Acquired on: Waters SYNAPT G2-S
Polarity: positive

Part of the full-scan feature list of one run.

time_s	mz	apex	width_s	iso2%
796	252.876	6.5e2	25	-
796	845.798	6.1e2	23	-
796	108.081	5.3e2	52	-
796	311.929	5.1e2	16	-
796	573.848	4.9e2	20	-
796	231.137	3.6e2	28	-
796	153.114	3.3e2	33	-
796	429.242	2.8e2	39	-
796	128.956	1.8e2	25	-
800	125.071	9.2e2	17	-
800	139.052	4.9e2	33	-
800	148.112	3.6e2	23	-
809	108.962	1.5e3	16	-
809	122.964	1.1e3	16	-
809	133.064	1.1e3	28	-
809	184.885	5.1e2	28	-
812	109.970	7.3e2	20	-
812	138.961	6.9e2	39	-
812	138.972	4.2e2	20	-
812	115.979	4.1e2	28	-
817	116.975	9.2e2	59	-
817	230.890	8.8e2	32	-
817	102.014	6.9e2	50	-
817	112.980	4.0e2	43	-
817	244.916	2.8e2	32	-
820	111.969	9.5e2	23	-
820	127.980	4.2e2	28	-
820	219.898	4.0e2	51	-
820	139.964	3.2e2	36	-
820	213.889	3.0e2	32	-
820	100.933	2.9e2	59	-
824	142.967	1.7e3	36	-
824	208.944	1.6e3	58	-
824	172.977	1.2e3	34	-
824	131.951	1.1e3	39	-
824	124.956	7.5e2	50	-
824	194.118	5.4e2	28	-
824	210.938	4.1e2	20	-
824	155.961	2.2e2	36	-
828	112.956	1.7e3	39	-
828	209.939	1.7e3	50	-
828	167.918	1.4e3	50	-
828	181.933	1.0e3	47	-
828	279.865	6.4e2	42	-
828	307.859	6.3e2	43	-
828	135.992	6.2e2	28	-
828	275.887	5.1e2	28	-
828	392.814	4.2e2	55	-
828	258.886	3.4e2	21	-
828	255.944	3.3e2	55	-
828	411.755	3.2e2	31	-
828	207.110	3.2e2	73	-
828	238.935	2.9e2	20	-
828	183.958	2.6e2	31	-
832	191.941	1.5e3	55	-
832	114.972	1.5e3	42	-
832	262.857	8.2e2	35	-
832	201.888	7.8e2	31	-
832	247.893	7.8e2	50	-
832	196.912	7.6e2	47	-
832	145.930	7.2e2	34	-
832	201.956	6.0e2	70	-
832	160.965	5.4e2	36	-
832	197.904	5.0e2	43	-
832	322.889	4.6e2	28	-
832	166.934	4.1e2	35	-
832	194.930	3.9e2	28	-
832	149.907	3.5e2	34	-
832	396.792	3.4e2	24	-
832	218.868	3.1e2	16	-
832	226.964	2.8e2	43	-
832	367.827	1.9e2	51	-
832	168.918	1.6e2	23	-
836	130.967	1.5e3	65	-
836	181.072	5.1e2	50	-
836	321.887	4.8e2	32	-
836	222.960	4.0e2	61	-
836	150.915	3.5e2	28	-
836	303.883	3.4e2	31	-
836	234.864	3.2e2	55	-
836	192.932	2.8e2	28	-
836	266.914	2.2e2	43	-
836	375.848	2.2e2	46	-
836	156.993	2.1e2	28	-
836	269.969	1.9e2	38	-
836	124.977	1.5e2	23	-
836	113.952	1.3e2	35	-
840	276.884	7.3e2	43	-
840	128.971	2.1e2	28	-
840	309.177	1.8e2	22	-
840	165.924	1.4e2	16	-
840	125.072	1.3e2	50	-
845	275.891	3.4e2	42	-
845	269.907	3.0e2	46	-
845	153.912	2.7e2	27	-
845	207.983	2.1e2	49	-
848	192.949	9.6e2	82	-
848	130.978	4.5e2	27	-
848	286.920	4.3e2	31	-
848	219.932	2.7e2	42	-
848	216.932	2.6e2	47	-
848	221.117	1.4e2	30	-
851	195.088	3.0e2	55	-
851	261.920	2.7e2	35	-
851	234.992	1.2e2	40	-
855	357.842	5.1e2	47	-
855	177.902	3.1e2	35	-
855	145.932	2.8e2	34	-
855	210.928	1.5e2	24	-
859	173.984	6.0e2	51	-
859	177.968	4.9e2	40	-
859	216.936	2.3e2	23	-
859	289.914	1.9e2	41	-
859	141.068	1.8e2	38	-
859	106.992	1.4e2	27	-
859	211.108	1.3e2	27	-
859	177.956	1.2e2	19	-
859	141.937	9.6e1	16	-
863	136.048	1.0e2	20	-
867	227.886	3.4e2	59	-
867	116.928	2.0e2	35	-
867	202.893	1.4e2	34	-
867	263.873	1.3e2	43	-
867	145.030	1.0e2	38	-
872	223.907	1.1e3	77	-
872	133.065	9.7e1	27	-
875	309.936	5.2e2	59	-
875	287.919	3.3e2	51	-
875	325.055	3.0e2	62	-
875	277.929	1.8e2	27	-
875	317.853	1.6e2	57	-
878	156.961	3.2e2	30	-
882	124.977	1.6e2	24	-
882	153.066	1.1e2	19	-
